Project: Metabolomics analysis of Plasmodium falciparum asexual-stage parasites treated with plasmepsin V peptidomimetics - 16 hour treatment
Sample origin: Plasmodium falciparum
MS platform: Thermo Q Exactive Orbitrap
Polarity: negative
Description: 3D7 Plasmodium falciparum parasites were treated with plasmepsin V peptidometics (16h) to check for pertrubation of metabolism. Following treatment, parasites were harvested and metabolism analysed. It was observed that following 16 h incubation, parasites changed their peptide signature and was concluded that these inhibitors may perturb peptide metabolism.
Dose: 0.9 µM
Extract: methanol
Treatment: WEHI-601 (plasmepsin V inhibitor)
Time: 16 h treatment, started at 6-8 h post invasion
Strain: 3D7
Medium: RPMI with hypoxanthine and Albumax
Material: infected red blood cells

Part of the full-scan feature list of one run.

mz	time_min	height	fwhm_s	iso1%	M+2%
306.897	12.51	5.9e4	24	-	-
206.047	12.52	1.8e5	172	-	-
394.851	12.52	9.4e4	19	-	-
238.913	12.54	4.6e4	13	-	-
328.879	12.56	1.5e5	71	-	-
253.087	12.57	1.9e5	15	11	-
275.069	12.57	5.3e4	8	-	-
245.043	12.59	1.1e5	13	-	-
312.069	12.59	5.5e4	38	-	-
453.335	12.60	1.8e5	149	-	-
572.081	12.60	6.8e4	15	-	-
587.367	12.60	5.2e4	19	-	-
288.886	12.60	4.7e4	16	-	-
679.505	12.64	8.6e4	153	-	-
220.119	12.64	8.6e4	16	-	-
320.093	12.64	5.2e4	14	-	-
453.970	12.65	9.8e4	24	18	-
158.119	12.65	6.1e4	13	-	-
246.981	12.65	5.7e4	16	-	-
101.024	12.67	9.1e4	17	-	-
519.941	12.67	7.9e4	20	-	-
472.089	12.67	5.3e4	13	-	-
222.098	12.69	2.0e5	16	-	-
151.061	12.69	1.8e5	15	-	-
144.103	12.69	5.6e4	13	-	-
227.167	12.69	5.0e4	137	-	-
199.001	12.70	6.9e4	14	-	-
149.046	12.72	7.7e4	19	-	-
179.069	12.72	6.1e4	10	-	-
407.961	12.72	5.4e4	22	-	-
96.970	12.73	8.0e4	105	-	-
347.159	12.73	5.5e4	12	-	-
236.024	12.75	6.0e4	19	-	-
391.995	12.75	4.9e4	23	-	-
631.394	12.77	2.5e5	26	64	19
161.046	12.77	1.7e5	34	-	-
427.086	12.77	1.2e5	14	26	-
391.155	12.77	1.2e5	18	20	-
413.137	12.77	8.6e4	19	14	-
359.120	12.77	5.2e4	11	-	-
